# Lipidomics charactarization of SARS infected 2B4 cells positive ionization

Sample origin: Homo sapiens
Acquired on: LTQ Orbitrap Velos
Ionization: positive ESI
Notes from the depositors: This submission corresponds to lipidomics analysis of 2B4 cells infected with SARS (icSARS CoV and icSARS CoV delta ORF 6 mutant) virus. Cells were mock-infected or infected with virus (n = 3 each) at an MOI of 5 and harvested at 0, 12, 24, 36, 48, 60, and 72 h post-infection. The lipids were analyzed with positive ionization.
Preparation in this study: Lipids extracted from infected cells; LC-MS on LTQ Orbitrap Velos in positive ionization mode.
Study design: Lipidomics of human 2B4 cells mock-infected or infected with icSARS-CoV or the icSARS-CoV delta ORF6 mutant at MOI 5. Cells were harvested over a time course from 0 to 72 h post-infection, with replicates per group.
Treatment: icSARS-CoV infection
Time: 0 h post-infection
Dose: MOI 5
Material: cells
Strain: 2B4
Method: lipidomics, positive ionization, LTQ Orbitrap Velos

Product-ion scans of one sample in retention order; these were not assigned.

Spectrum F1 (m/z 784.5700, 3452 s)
BEGIN PEAKS
183.984:75%
185.023:3%
294.253:2%
337.214:1%
339.264:3%
364.171:4%
365.273:1%
390.254:26%
392.262:100%
393.297:37%
395.307:7%
418.282:3%
420.353:6%
421.323:3%
446.305:19%
448.326:6%
474.361:3%
483.401:1%
511.406:1%
577.523:1%
599.580:4%
600.577:2%
601.565:4%
604.670:1%
643.583:11%
697.562:1%
723.505:1%
724.507:13%
725.509:34%
740.523:2%
741.580:1%
749.665:1%
766.606:21%
767.549:2%
784.565:2%
END PEAKS

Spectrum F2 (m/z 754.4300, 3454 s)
BEGIN PEAKS
184.058:1%
339.980:18%
341.032:6%
361.369:11%
362.352:31%
363.273:4%
364.308:2%
365.401:1%
379.357:33%
380.367:100%
392.376:13%
393.306:5%
394.373:2%
571.569:1%
613.652:9%
695.461:8%
711.567:4%
735.455:2%
736.697:13%
737.403:53%
END PEAKS

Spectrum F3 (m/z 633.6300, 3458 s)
BEGIN PEAKS
264.230:2%
265.233:3%
266.245:22%
267.256:12%
284.270:4%
285.252:3%
366.347:2%
367.359:2%
614.698:20%
615.657:100%
616.596:5%
END PEAKS

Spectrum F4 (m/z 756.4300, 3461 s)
BEGIN PEAKS
183.989:15%
184.797:1%
253.257:1%
264.114:2%
339.863:6%
341.040:5%
341.968:18%
343.044:5%
362.365:34%
363.721:11%
364.352:13%
365.388:4%
367.420:2%
379.335:27%
380.345:100%
381.409:26%
382.448:25%
390.309:8%
392.303:10%
393.407:8%
418.310:6%
420.372:1%
483.387:4%
551.633:2%
573.543:2%
615.599:10%
661.202:2%
696.421:2%
697.474:39%
712.633:3%
713.692:6%
721.569:2%
737.016:2%
737.814:1%
738.738:26%
739.415:71%
END PEAKS

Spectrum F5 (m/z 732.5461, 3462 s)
BEGIN PEAKS
184.020:100%
313.213:3%
341.279:17%
364.230:13%
369.312:4%
392.269:69%
393.260:4%
394.251:3%
420.287:20%
591.565:12%
714.562:16%
715.507:1%
END PEAKS

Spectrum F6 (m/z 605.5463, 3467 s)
BEGIN PEAKS
135.034:3%
137.070:2%
149.103:2%
151.080:2%
153.079:1%
163.103:1%
165.101:2%
167.071:1%
177.037:1%
179.106:1%
191.097:1%
193.186:1%
237.229:1%
247.171:8%
249.188:3%
264.207:5%
265.204:40%
266.211:2%
267.208:14%
282.202:1%
285.312:1%
293.216:1%
303.292:1%
321.220:9%
322.270:1%
323.226:1%
325.297:1%
341.272:5%
513.579:1%
531.520:8%
549.426:3%
575.671:1%
586.608:3%
587.576:8%
588.449:1%
605.542:100%
END PEAKS

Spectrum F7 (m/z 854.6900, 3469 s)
BEGIN PEAKS
183.995:100%
184.993:7%
567.533:1%
592.584:2%
654.936:1%
655.579:13%
669.697:1%
671.725:1%
713.647:21%
757.643:2%
794.587:9%
795.576:9%
796.590:4%
819.759:1%
836.594:3%
837.574:4%
END PEAKS

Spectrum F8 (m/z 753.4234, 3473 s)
BEGIN PEAKS
195.236:1%
263.312:1%
265.308:2%
339.967:19%
361.340:33%
379.345:100%
735.058:2%
736.306:45%
END PEAKS

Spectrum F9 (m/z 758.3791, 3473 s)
BEGIN PEAKS
184.007:100%
184.922:2%
281.001:5%
294.333:1%
339.265:10%
364.210:28%
367.299:16%
369.341:1%
382.455:1%
390.256:5%
392.253:55%
393.059:1%
395.317:10%
420.287:45%
420.898:2%
429.097:3%
446.344:3%
448.401:1%
496.471:1%
502.964:6%
504.317:1%
604.588:2%
617.533:5%
698.475:4%
699.523:1%
740.616:22%
741.477:3%
758.385:61%
END PEAKS

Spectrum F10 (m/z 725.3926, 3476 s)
BEGIN PEAKS
203.167:1%
237.289:2%
266.243:1%
267.209:1%
333.335:23%
339.972:20%
351.320:91%
361.259:24%
362.245:31%
364.242:100%
365.234:81%
386.168:1%
473.218:1%
542.571:2%
584.593:2%
601.645:5%
605.534:1%
627.639:10%
666.486:65%
669.540:4%
681.646:2%
682.557:6%
707.558:43%
708.371:47%
END PEAKS

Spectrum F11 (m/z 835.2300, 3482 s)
BEGIN PEAKS
184.010:23%
221.018:6%
266.939:14%
267.963:7%
268.947:8%
281.008:31%
282.004:21%
283.003:20%
283.992:7%
341.004:5%
342.003:5%
355.042:92%
356.036:100%
357.035:98%
358.041:48%
361.237:5%
429.082:8%
430.060:13%
431.071:13%
432.053:10%
448.339:10%
474.360:34%
475.346:8%
503.105:6%
504.089:15%
505.095:19%
506.089:19%
579.155:7%
580.103:8%
649.519:7%
747.517:11%
748.518:5%
775.504:5%
776.591:17%
816.708:7%
817.920:16%
END PEAKS

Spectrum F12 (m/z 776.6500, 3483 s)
BEGIN PEAKS
184.025:100%
185.021:6%
185.995:2%
371.002:6%
385.254:17%
387.287:4%
390.251:12%
392.281:50%
538.435:2%
577.527:11%
591.573:25%
635.608:10%
652.623:2%
733.522:3%
758.580:11%
759.547:1%
END PEAKS

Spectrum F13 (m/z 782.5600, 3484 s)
BEGIN PEAKS
183.999:31%
390.342:2%
391.294:2%
392.272:5%
393.228:2%
420.286:5%
421.260:1%
509.514:2%
523.488:2%
537.475:2%
577.565:1%
599.495:17%
602.583:4%
620.593:2%
627.533:2%
628.534:1%
641.576:11%
723.473:100%
724.482:4%
739.574:2%
764.605:2%
765.620:1%
END PEAKS

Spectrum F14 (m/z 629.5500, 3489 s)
BEGIN PEAKS
145.097:3%
159.085:3%
161.047:2%
163.173:3%
173.125:2%
175.089:3%
177.140:2%
187.072:2%
189.094:2%
201.088:3%
203.111:3%
205.171:2%
215.228:1%
261.132:2%
264.229:15%
267.284:4%
269.283:3%
270.145:2%
271.177:9%
289.179:7%
327.232:3%
339.329:2%
341.265:100%
342.265:43%
343.273:25%
344.308:1%
345.233:24%
346.262:2%
377.222:1%
387.265:2%
389.397:1%
395.313:2%
555.537:3%
573.603:2%
611.441:8%
612.490:7%
END PEAKS

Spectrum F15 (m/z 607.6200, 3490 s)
BEGIN PEAKS
265.230:1%
266.242:20%
267.251:16%
284.253:5%
285.266:4%
340.412:3%
341.339:3%
495.260:3%
551.357:27%
552.326:2%
588.797:4%
589.630:100%
590.589:3%
END PEAKS

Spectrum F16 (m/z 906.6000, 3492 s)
BEGIN PEAKS
184.044:100%
185.087:10%
186.129:11%
209.212:11%
311.365:16%
341.055:13%
373.386:12%
578.660:25%
579.625:17%
604.669:12%
605.658:22%
607.711:17%
626.969:11%
631.883:16%
633.597:18%
634.520:12%
646.408:44%
648.975:11%
664.773:20%
739.355:10%
754.773:10%
765.762:11%
770.590:82%
773.512:13%
782.514:12%
786.734:12%
789.678:30%
819.681:24%
824.789:72%
838.819:37%
846.879:20%
847.561:15%
850.727:13%
861.651:10%
888.774:41%
889.735:16%
END PEAKS

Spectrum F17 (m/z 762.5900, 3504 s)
BEGIN PEAKS
184.022:100%
185.015:22%
186.003:9%
378.314:2%
506.449:2%
577.535:36%
621.598:5%
744.486:2%
762.581:5%
END PEAKS

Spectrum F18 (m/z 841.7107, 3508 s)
BEGIN PEAKS
184.022:100%
184.982:2%
654.660:1%
655.779:3%
656.579:35%
678.718:2%
679.789:15%
700.634:3%
717.624:4%
718.709:2%
756.673:1%
764.648:2%
780.726:2%
781.620:7%
782.594:12%
783.586:5%
794.635:2%
823.752:34%
824.844:2%
END PEAKS

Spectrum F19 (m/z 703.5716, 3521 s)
BEGIN PEAKS
184.031:100%
339.357:3%
340.254:3%
364.249:11%
365.230:11%
497.321:3%
685.578:17%
END PEAKS

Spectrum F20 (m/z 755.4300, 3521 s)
BEGIN PEAKS
184.109:8%
279.284:3%
340.018:15%
341.026:7%
342.051:23%
361.367:37%
362.372:21%
363.312:38%
364.246:22%
365.250:6%
379.356:92%
380.362:56%
381.361:72%
391.365:4%
392.288:62%
393.305:56%
394.257:16%
395.333:8%
482.540:4%
496.520:3%
571.532:7%
572.585:17%
613.657:4%
614.570:75%
631.705:8%
657.614:5%
681.517:5%
695.518:30%
696.507:100%
697.362:4%
699.584:13%
711.685:8%
712.657:14%
736.706:7%
737.824:73%
738.458:62%
END PEAKS

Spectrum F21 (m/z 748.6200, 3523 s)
BEGIN PEAKS
184.033:100%
184.995:7%
186.013:3%
266.221:1%
359.267:2%
364.223:59%
364.856:3%
385.248:24%
390.310:5%
510.441:1%
563.604:4%
605.587:2%
606.601:2%
607.576:25%
650.489:1%
705.493:2%
730.512:12%
END PEAKS

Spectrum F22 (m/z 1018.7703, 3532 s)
BEGIN PEAKS
283.176:11%
327.043:5%
387.207:6%
395.442:8%
411.225:5%
427.886:5%
429.300:8%
430.065:10%
461.353:13%
507.489:9%
601.376:6%
623.235:5%
647.437:9%
651.489:8%
676.765:31%
706.511:9%
756.772:6%
757.582:8%
838.770:12%
856.810:10%
875.464:6%
877.847:8%
882.536:32%
917.121:6%
919.659:9%
929.639:6%
933.742:42%
934.678:21%
944.309:10%
948.865:9%
962.723:9%
972.899:5%
975.017:10%
1000.839:100%
1001.638:29%
1002.456:9%
END PEAKS

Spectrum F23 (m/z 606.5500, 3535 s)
BEGIN PEAKS
135.055:6%
137.022:5%
149.099:4%
151.148:3%
152.157:2%
153.046:3%
163.134:2%
165.086:3%
177.212:2%
205.224:2%
247.219:13%
248.172:10%
249.227:5%
250.215:4%
265.184:65%
266.209:70%
267.203:27%
268.205:20%
284.229:8%
285.212:2%
321.195:14%
322.248:11%
323.257:3%
326.290:2%
340.313:11%
341.316:6%
342.304:8%
531.554:6%
532.571:16%
533.511:2%
550.450:8%
551.337:22%
570.584:2%
588.598:100%
589.503:10%
598.145:4%
END PEAKS

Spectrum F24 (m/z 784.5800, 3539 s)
BEGIN PEAKS
184.005:100%
184.893:5%
185.910:1%
207.965:1%
339.309:2%
364.237:1%
390.237:12%
392.254:22%
393.281:8%
395.417:4%
420.289:3%
421.314:2%
446.322:11%
448.345:3%
474.475:2%
483.339:2%
511.499:3%
577.533:1%
579.605:1%
599.548:6%
600.468:3%
601.572:7%
604.653:2%
621.713:2%
629.642:2%
630.663:2%
643.590:10%
686.544:1%
697.479:3%
724.486:11%
725.507:52%
726.578:2%
741.612:1%
749.701:2%
766.709:11%
767.514:2%
END PEAKS

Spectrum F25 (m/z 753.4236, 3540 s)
BEGIN PEAKS
265.268:1%
279.204:1%
291.301:1%
339.986:17%
361.310:43%
362.252:9%
364.227:5%
365.208:5%
379.323:100%
380.123:1%
389.356:3%
390.288:4%
391.348:1%
392.261:41%
393.271:38%
611.627:1%
612.525:7%
628.624:2%
629.574:1%
693.438:1%
694.557:2%
697.539:2%
709.611:6%
710.611:5%
734.613:4%
735.714:23%
736.400:36%
END PEAKS

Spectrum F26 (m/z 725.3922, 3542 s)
BEGIN PEAKS
235.225:1%
269.226:1%
333.307:23%
339.972:15%
351.294:100%
352.139:1%
361.241:22%
362.237:27%
364.227:84%
365.229:67%
542.515:2%
584.621:2%
600.631:1%
601.579:5%
627.594:9%
666.505:60%
667.581:1%
669.597:2%
681.478:3%
682.538:6%
706.898:4%
707.693:35%
708.392:42%
END PEAKS

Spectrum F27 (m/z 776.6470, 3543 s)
BEGIN PEAKS
184.010:100%
185.002:5%
186.038:2%
385.250:13%
387.268:4%
390.259:10%
392.274:37%
538.469:1%
577.537:10%
591.567:22%
635.607:12%
652.614:2%
733.537:3%
758.566:8%
759.475:1%
776.638:3%
END PEAKS

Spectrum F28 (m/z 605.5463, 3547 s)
BEGIN PEAKS
135.025:6%
137.060:5%
149.037:5%
151.085:7%
152.996:3%
163.095:5%
165.090:5%
177.074:2%
179.175:2%
191.119:2%
193.147:2%
205.221:2%
237.139:2%
247.207:20%
249.192:7%
264.265:6%
265.207:100%
266.219:7%
267.205:39%
284.251:3%
285.228:2%
293.239:2%
303.208:2%
321.233:22%
323.249:3%
325.300:3%
340.322:7%
341.272:11%
531.519:19%
549.423:7%
569.562:1%
575.653:1%
586.641:4%
587.594:11%
588.643:7%
END PEAKS

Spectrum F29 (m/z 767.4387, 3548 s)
BEGIN PEAKS
183.999:36%
185.078:4%
265.285:1%
279.232:1%
319.328:1%
339.942:14%
375.344:34%
378.311:1%
381.289:1%
393.358:100%
406.332:2%
407.395:1%
410.477:1%
526.336:3%
527.388:1%
605.655:2%
620.613:2%
625.534:7%
626.524:61%
627.559:5%
642.610:4%
643.699:2%
669.465:2%
707.519:19%
708.487:10%
711.564:4%
723.611:4%
724.606:3%
748.702:2%
749.797:13%
750.443:33%
END PEAKS

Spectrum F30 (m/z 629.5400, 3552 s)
BEGIN PEAKS
135.123:2%
145.046:1%
159.043:2%
161.138:2%
163.107:3%
173.121:2%
175.082:3%
177.119:2%
187.081:2%
189.108:3%
201.118:3%
203.130:3%
204.149:2%
205.131:2%
215.136:2%
229.235:2%
264.242:10%
265.208:2%
267.231:5%
269.208:2%
270.204:3%
271.194:11%
289.211:6%
327.211:4%
339.226:2%
341.292:100%
342.276:41%
343.287:28%
344.224:1%
345.266:23%
346.241:2%
395.340:2%
555.603:4%
573.542:2%
611.429:7%
612.470:4%
END PEAKS

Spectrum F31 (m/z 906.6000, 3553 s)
BEGIN PEAKS
184.084:100%
283.175:9%
286.925:15%
369.182:5%
568.457:8%
577.662:7%
605.496:31%
606.666:8%
607.523:8%
632.989:7%
645.466:11%
646.513:96%
648.544:7%
649.696:5%
655.027:7%
697.181:5%
710.534:11%
723.522:8%
764.519:6%
765.714:13%
770.561:39%
771.541:8%
782.712:7%
784.725:6%
789.737:9%
813.785:6%
819.559:20%
821.663:17%
824.712:10%
838.525:6%
847.661:18%
861.502:9%
863.937:6%
871.795:9%
888.604:33%
889.764:20%
END PEAKS

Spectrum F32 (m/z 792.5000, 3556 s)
BEGIN PEAKS
183.977:52%
184.938:2%
186.023:2%
321.952:15%
322.926:3%
406.352:1%
417.382:11%
418.391:33%
435.410:23%
436.407:75%
437.168:2%
493.345:2%
521.416:8%
535.611:1%
549.509:2%
552.427:1%
593.626:1%
605.557:9%
606.567:13%
607.540:76%
612.678:1%
650.764:3%
651.531:100%
652.452:2%
667.606:2%
668.655:2%
694.694:1%
732.490:2%
733.485:9%
748.431:2%
749.496:3%
762.552:2%
774.370:8%
775.384:24%
END PEAKS

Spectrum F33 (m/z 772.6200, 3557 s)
BEGIN PEAKS
183.985:100%
184.971:2%
195.000:2%
221.128:2%
295.134:2%
369.231:2%
378.196:4%
381.390:1%
392.255:5%
395.340:2%
434.284:4%
459.278:1%
460.370:3%
504.324:4%
508.408:1%
578.572:2%
600.546:2%
631.558:22%
649.551:1%
713.562:3%
729.507:11%
730.554:2%
754.570:5%
755.470:4%
END PEAKS

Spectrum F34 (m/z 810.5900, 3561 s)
BEGIN PEAKS
183.979:32%
184.978:1%
264.221:5%
363.215:1%
384.410:2%
392.279:2%
420.279:2%
448.318:6%
474.429:1%
511.190:2%
523.460:2%
537.470:6%
551.497:4%
565.578:2%
567.307:2%
587.333:1%
618.651:5%
625.531:14%
627.543:6%
628.693:2%
629.680:5%
630.634:100%
631.641:2%
632.616:11%
643.444:2%
647.962:3%
648.645:40%
669.625:6%
699.483:1%
723.560:1%
750.557:6%
751.532:38%
752.574:4%
767.674:1%
792.638:4%
793.562:3%
END PEAKS

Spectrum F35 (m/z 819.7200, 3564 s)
BEGIN PEAKS
183.992:100%
184.979:26%
185.983:6%
235.965:1%
459.225:1%
463.215:6%
464.260:2%
481.261:2%
548.528:2%
633.371:2%
634.576:17%
678.607:4%
704.565:2%
733.611:1%
759.471:1%
760.590:5%
761.547:3%
800.927:2%
801.740:15%
802.654:3%
END PEAKS

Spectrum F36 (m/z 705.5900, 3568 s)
BEGIN PEAKS
184.005:100%
185.018:6%
186.068:2%
365.171:1%
392.272:3%
393.277:3%
453.173:3%
564.509:2%
579.358:29%
580.414:2%
687.572:11%
END PEAKS

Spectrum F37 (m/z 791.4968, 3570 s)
BEGIN PEAKS
183.996:21%
184.994:4%
186.005:1%
321.914:8%
417.424:26%
435.427:58%
605.577:10%
606.582:100%
607.742:2%
649.529:3%
650.611:7%
731.564:3%
732.609:1%
747.498:2%
748.550:1%
761.475:1%
774.315:14%
END PEAKS

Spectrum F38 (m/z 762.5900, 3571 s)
BEGIN PEAKS
183.993:100%
184.987:22%
185.998:9%
378.240:3%
577.532:32%
621.658:3%
744.619:1%
END PEAKS

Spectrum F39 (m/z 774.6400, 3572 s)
BEGIN PEAKS
183.997:100%
184.953:3%
385.225:4%
390.248:13%
510.386:1%
589.557:3%
633.578:22%
731.496:11%
732.530:2%
756.608:3%
END PEAKS

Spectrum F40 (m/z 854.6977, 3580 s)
BEGIN PEAKS
184.007:36%
184.932:2%
655.576:9%
669.639:1%
711.674:1%
712.747:3%
713.671:100%
714.631:2%
767.587:1%
794.693:4%
795.595:6%
796.607:8%
836.756:2%
837.642:3%
854.697:6%
END PEAKS
